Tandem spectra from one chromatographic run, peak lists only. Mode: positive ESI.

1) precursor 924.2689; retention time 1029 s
147.0657[6]
149.0449[12]
207.0323[6]
221.0837[5]
223.0633[13]
225.0430[7]
266.9988[18]
281.0508[31]
285.0094[22]
299.0611[14]
341.0172[51]
355.0693[100]
359.0283[22]
371.1014[5]
415.0374[5]
429.0884[13]

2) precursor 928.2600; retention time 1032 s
252.9115[4]
268.9836[3]
280.9996[7]
282.0370[7]
283.0206[4]
284.0641[3]
340.9982[6]
342.0282[7]
343.0263[12]
355.0273[21]
356.0013[18]
357.0829[29]
358.0150[9]
359.0203[13]
371.0348[10]
372.0828[10]
373.0519[14]
374.1044[4]
428.9938[26]
430.0095[29]
430.9862[51]
432.0876[25]
433.0271[23]
445.0197[6]
446.0461[5]
447.0551[12]
448.1048[4]
449.0502[5]
505.1125[4]
521.2080[4]
523.0950[6]
654.9457[5]
670.0963[3]
876.8788[5]
891.9039[26]
893.0991[100]

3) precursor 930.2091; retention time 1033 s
930.4098[100]

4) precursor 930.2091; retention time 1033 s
895.1357[100]

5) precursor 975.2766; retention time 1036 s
355.6694[71]
455.3023[100]
577.3649[31]
615.1682[37]
643.0493[33]
690.6455[28]
723.2501[9]
731.5147[10]
737.0107[31]
741.3233[34]
751.0818[8]
781.1257[23]
799.3779[43]
839.8636[15]
857.6912[51]
858.9830[45]
872.6428[21]
888.4556[36]
890.7700[13]
893.4416[24]
907.9197[32]
912.6355[27]
914.8681[28]
915.8546[75]
917.2996[27]
926.6218[36]
930.8019[58]
935.1264[65]
937.0320[18]
957.3314[50]
958.0887[34]
958.9731[68]

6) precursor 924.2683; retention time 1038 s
147.0654[7]
149.0449[9]
207.0318[5]
221.0834[6]
223.0634[11]
225.0422[7]
266.9990[19]
281.0514[31]
285.0098[21]
299.0613[15]
341.0174[45]
355.0696[100]
359.0280[21]
371.1019[6]
415.0356[3]
429.0898[12]

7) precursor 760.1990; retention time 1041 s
147.0656[3]
149.0447[6]
207.0321[11]
223.0636[50]
225.0427[14]
266.9989[19]
281.0510[58]
285.0096[22]
297.0826[3]
299.0613[28]
341.0175[30]
355.0695[100]
359.0281[14]
371.1009[4]
429.0885[12]

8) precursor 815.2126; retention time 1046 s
196.8845[9]
215.1443[10]
221.0793[10]
249.9752[10]
372.1984[10]
477.5511[11]
548.9561[12]
564.1442[10]
729.9255[11]
793.6797[11]
796.5747[100]
797.5787[42]

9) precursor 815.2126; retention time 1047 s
221.0295[10]
563.0564[4]
622.9703[3]
637.0351[21]
711.0362[12]
725.0635[81]
796.5519[8]
797.6718[17]
799.1336[100]

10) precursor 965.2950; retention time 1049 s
289.2781[9]
371.1961[8]
392.3550[8]
401.2746[9]
531.1570[7]
609.1682[7]
612.9991[8]
636.1762[8]
661.6740[12]
743.1422[15]
744.2622[6]
745.3481[6]
766.4225[12]
771.0132[9]
783.5479[9]
795.8467[9]
802.9127[13]
804.0505[7]
828.4305[6]
829.1136[6]
846.8796[20]
861.2715[10]
877.1366[16]
878.0609[10]
879.3005[28]
880.4146[44]
882.7891[18]
905.6716[13]
906.5634[14]
909.2462[13]
921.8401[19]
928.8065[11]
930.5247[9]
946.6337[12]
947.6241[100]
948.7184[34]

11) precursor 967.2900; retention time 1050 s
291.1290[7]
309.0157[4]
371.0598[6]
506.3705[20]
632.9174[23]
689.2142[7]
692.3933[14]
712.0494[8]
744.9194[33]
793.8524[8]
823.3445[23]
831.9237[13]
850.4380[20]
851.6767[12]
882.3953[100]
885.4457[49]
906.3821[31]
907.6442[7]
908.7567[43]
909.5786[16]
920.2626[14]
921.3118[24]
923.0474[18]
927.6100[23]
929.3885[20]
931.3280[22]
949.7755[45]
960.5563[16]

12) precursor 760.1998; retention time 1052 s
149.0448[4]
207.0323[7]
223.0637[45]
225.0428[12]
266.9989[16]
281.0511[50]
285.0096[19]
297.0825[4]
299.0615[25]
341.0176[22]
355.0696[100]
359.0285[11]
371.1013[6]
429.0883[13]

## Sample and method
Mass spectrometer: LTQ Velos ETD
Study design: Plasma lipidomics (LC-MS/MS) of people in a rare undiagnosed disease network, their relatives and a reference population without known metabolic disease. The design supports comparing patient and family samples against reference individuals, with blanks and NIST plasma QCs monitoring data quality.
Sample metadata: run type: blank; method: LC-MS/MS lipidomics positive mode
Title: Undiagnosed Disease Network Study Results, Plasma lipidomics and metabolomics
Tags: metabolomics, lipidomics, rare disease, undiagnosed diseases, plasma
